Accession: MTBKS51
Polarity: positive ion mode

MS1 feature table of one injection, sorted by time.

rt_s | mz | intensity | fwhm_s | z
914 | 460.396 | 9.2e1 | 5 | -
914 | 335.282 | 8.9e1 | 16 | -
914 | 542.573 | 7.7e1 | 7 | -
914 | 406.345 | 5.4e1 | 5 | -
914 | 363.280 | 5.3e1 | 3 | -
914 | 395.349 | 4.9e1 | 14 | -
914 | 704.702 | 4.5e1 | 12 | -
914 | 462.416 | 1.7e2 | 4 | -
914 | 186.986 | 1.7e2 | 27 | -
914 | 596.611 | 1.5e2 | 25 | -
914 | 540.459 | 1.1e2 | 6 | -
914 | 654.598 | 8.2e1 | 3 | -
914 | 668.281 | 6.7e1 | 6 | -
915 | 554.471 | 1.1e2 | 5 | -
915 | 582.501 | 9.0e1 | 8 | -
915 | 446.373 | 8.8e1 | 11 | -
915 | 661.636 | 8.4e1 | 8 | -
915 | 643.599 | 6.0e1 | 12 | -
915 | 430.440 | 4.7e1 | 9 | -
915 | 648.637 | 1.6e2 | 13 | -
915 | 660.648 | 1.1e2 | 5 | -
915 | 428.428 | 1.0e2 | 19 | -
915 | 631.595 | 1.0e2 | 15 | -
915 | 620.266 | 8.2e1 | 6 | -
915 | 457.458 | 8.2e1 | 5 | -
915 | 472.388 | 7.6e1 | 6 | -
915 | 397.346 | 7.3e1 | 4 | -
915 | 690.685 | 7.3e1 | 12 | -
915 | 692.680 | 6.8e1 | 4 | -
915 | 401.291 | 6.0e1 | 7 | -
915 | 156.997 | 5.3e1 | 21 | -
915 | 494.820 | 5.2e1 | 16 | -
916 | 636.641 | 1.7e2 | 21 | -
916 | 442.441 | 1.4e2 | 56 | -
916 | 513.522 | 1.1e2 | 9 | -
916 | 672.636 | 9.3e1 | 3 | -
916 | 461.390 | 9.1e1 | 21 | -
916 | 684.639 | 8.7e1 | 4 | -
916 | 158.975 | 5.5e1 | 3 | -
916 | 657.616 | 5.1e1 | 5 | -
916 | 224.998 | 4.7e1 | 10 | -
916 | 600.544 | 1.6e2 | 10 | -
916 | 624.642 | 1.3e2 | 8 | -
916 | 612.545 | 1.2e2 | 4 | -
916 | 674.657 | 1.1e2 | 14 | -
916 | 672.523 | 7.5e1 | 15 | -
916 | 746.564 | 7.2e1 | 2 | -
916 | 101.512 | 6.2e1 | 42 | -
916 | 382.349 | 5.0e1 | 7 | -
916 | 710.658 | 4.4e1 | 5 | -
917 | 616.574 | 1.9e2 | 6 | 1
917 | 589.248 | 1.4e2 | 8 | 1
917 | 626.566 | 1.2e2 | 12 | -
917 | 589.548 | 1.2e2 | 10 | -
917 | 500.426 | 1.1e2 | 14 | -
917 | 396.344 | 9.9e1 | 6 | -
917 | 569.585 | 8.0e1 | 5 | -
917 | 645.608 | 7.6e1 | 9 | -
917 | 583.605 | 7.5e1 | 6 | -
917 | 790.582 | 6.7e1 | 9 | -
917 | 444.357 | 6.2e1 | 9 | -
917 | 141.991 | 1.4e2 | 20 | -
917 | 100.016 | 9.4e1 | 44 | -
917 | 590.262 | 7.1e1 | 9 | -
917 | 824.543 | 6.9e1 | 4 | -
917 | 420.366 | 6.6e1 | 3 | -
917 | 256.270 | 4.5e1 | 4 | -
917 | 724.665 | 4.0e1 | 6 | -
918 | 568.195 | 1.8e2 | 4 | 1
918 | 761.484 | 1.7e2 | 6 | -
918 | 596.605 | 1.7e2 | 4 | -
918 | 581.427 | 1.3e2 | 5 | -
918 | 113.021 | 1.2e2 | 51 | -
918 | 968.590 | 1.1e2 | 7 | -
918 | 527.542 | 1.1e2 | 14 | -
918 | 520.147 | 9.9e1 | 5 | -
918 | 568.487 | 9.7e1 | 6 | -
918 | 554.457 | 9.2e1 | 6 | -
918 | 611.625 | 8.4e1 | 7 | -
918 | 142.998 | 7.9e1 | 31 | -
918 | 101.511 | 7.1e1 | 6 | -
918 | 111.283 | 6.5e1 | 29 | -
918 | 154.987 | 5.9e1 | 4 | -
918 | 744.571 | 5.2e1 | 6 | -
918 | 789.514 | 5.0e1 | 4 | -
918 | 418.350 | 4.9e1 | 13 | -
918 | 102.093 | 4.6e1 | 5 | -
918 | 186.987 | 1.9e2 | 11 | -
918 | 581.436 | 1.6e2 | 6 | -
918 | 519.145 | 1.6e2 | 6 | -
918 | 783.469 | 1.4e2 | 4 | 1
918 | 455.440 | 1.3e2 | 7 | -
918 | 684.628 | 9.1e1 | 4 | -
918 | 408.364 | 8.6e1 | 4 | -
918 | 762.498 | 8.5e1 | 7 | 1
918 | 541.454 | 8.2e1 | 13 | -
918 | 682.624 | 7.2e1 | 10 | -
918 | 521.151 | 7.1e1 | 7 | -
918 | 458.378 | 7.0e1 | 12 | -
918 | 569.483 | 6.8e1 | 8 | -
918 | 101.014 | 6.2e1 | 33 | -
918 | 223.070 | 5.4e1 | 4 | -
918 | 677.675 | 5.1e1 | 6 | -
918 | 409.206 | 4.7e1 | 3 | -
919 | 650.655 | 1.4e2 | 5 | -
919 | 537.156 | 1.4e2 | 4 | 1
919 | 112.523 | 1.3e2 | 50 | -
919 | 110.023 | 1.1e2 | 51 | -
919 | 486.418 | 1.0e2 | 6 | -
919 | 663.659 | 8.4e1 | 9 | -
919 | 499.402 | 8.2e1 | 12 | -
919 | 355.078 | 6.6e1 | 5 | -
919 | 592.270 | 6.5e1 | 5 | -
919 | 714.676 | 6.0e1 | 7 | -
919 | 666.585 | 4.8e1 | 4 | -
919 | 680.701 | 4.7e1 | 7 | -
919 | 512.417 | 1.1e2 | 25 | -
919 | 569.201 | 1.0e2 | 7 | -
919 | 570.202 | 9.0e1 | 4 | -
919 | 472.485 | 8.1e1 | 14 | -
919 | 514.538 | 8.0e1 | 7 | -
919 | 398.376 | 6.8e1 | 6 | -
919 | 165.997 | 6.5e1 | 23 | -
919 | 570.609 | 6.3e1 | 4 | -
919 | 560.138 | 5.4e1 | 5 | -
919 | 692.701 | 5.0e1 | 5 | -
920 | 568.201 | 1.7e2 | 4 | -
920 | 463.404 | 1.5e2 | 25 | -
920 | 702.542 | 1.0e2 | 23 | -
920 | 460.389 | 1.0e2 | 5 | -
920 | 696.628 | 6.7e1 | 5 | -
920 | 557.185 | 6.5e1 | 6 | -
920 | 339.283 | 5.4e1 | 6 | -
920 | 270.284 | 5.2e1 | 9 | -
920 | 300.905 | 3.9e1 | 7 | -
920 | 600.544 | 1.9e2 | 3 | -
920 | 581.578 | 1.4e2 | 13 | -
920 | 501.416 | 1.1e2 | 8 | -
920 | 434.380 | 1.0e2 | 5 | -
920 | 658.515 | 1.0e2 | 13 | -
920 | 668.615 | 9.9e1 | 10 | -
920 | 411.369 | 9.6e1 | 9 | -
920 | 688.665 | 8.5e1 | 9 | -
920 | 746.571 | 8.2e1 | 5 | -
920 | 486.510 | 8.1e1 | 13 | -
920 | 613.549 | 7.5e1 | 4 | -
920 | 592.285 | 7.1e1 | 4 | -
920 | 675.652 | 6.9e1 | 6 | -
921 | 450.411 | 1.9e2 | 17 | -
921 | 469.459 | 1.8e2 | 54 | -
921 | 658.628 | 1.1e2 | 15 | 1
921 | 461.396 | 1.0e2 | 3 | -
921 | 665.670 | 7.5e1 | 4 | -
921 | 700.664 | 7.4e1 | 5 | -
921 | 669.603 | 6.2e1 | 5 | -
921 | 241.889 | 4.3e1 | 4 | -
921 | 559.508 | 1.6e2 | 12 | -
921 | 448.394 | 1.5e2 | 28 | -
921 | 540.451 | 1.2e2 | 16 | -
921 | 541.560 | 8.8e1 | 4 | -
921 | 427.400 | 7.8e1 | 10 | -
921 | 671.623 | 6.0e1 | 6 | -
921 | 703.538 | 5.8e1 | 16 | -
921 | 286.913 | 5.6e1 | 17 | -
921 | 675.664 | 5.5e1 | 4 | -
921 | 429.427 | 4.6e1 | 10 | -
922 | 529.448 | 1.5e2 | 18 | -
922 | 445.343 | 1.1e2 | 3 | -
922 | 391.293 | 9.5e1 | 13 | -
922 | 527.430 | 9.0e1 | 8 | -
922 | 645.616 | 8.4e1 | 6 | -
922 | 627.570 | 7.7e1 | 4 | -
922 | 103.962 | 3.9e1 | 8 | -
922 | 581.587 | 1.6e2 | 8 | -
922 | 660.644 | 1.4e2 | 9 | -
922 | 780.526 | 7.0e1 | 11 | -
922 | 702.679 | 6.1e1 | 5 | -
922 | 673.640 | 6.0e1 | 5 | -
922 | 400.398 | 5.0e1 | 3 | -
922 | 393.327 | 4.9e1 | 3 | -
923 | 612.555 | 1.6e2 | 8 | -
923 | 589.546 | 1.4e2 | 4 | -
923 | 489.424 | 1.3e2 | 31 | -
923 | 638.661 | 1.2e2 | 9 | -
923 | 554.469 | 1.1e2 | 3 | -
923 | 597.621 | 9.1e1 | 10 | -
923 | 678.684 | 8.5e1 | 6 | -
923 | 658.503 | 8.5e1 | 4 | -
923 | 629.580 | 8.0e1 | 14 | -
923 | 245.888 | 5.3e1 | 11 | -
923 | 699.636 | 4.3e1 | 4 | -
923 | 679.700 | 4.1e1 | 4 | -
923 | 513.527 | 1.3e2 | 4 | -
923 | 485.491 | 1.3e2 | 14 | -
923 | 243.892 | 1.1e2 | 38 | -
923 | 541.552 | 1.1e2 | 13 | -
923 | 597.515 | 1.0e2 | 12 | -
923 | 425.389 | 9.7e1 | 26 | -
923 | 486.408 | 9.0e1 | 13 | -
923 | 794.539 | 8.4e1 | 4 | -
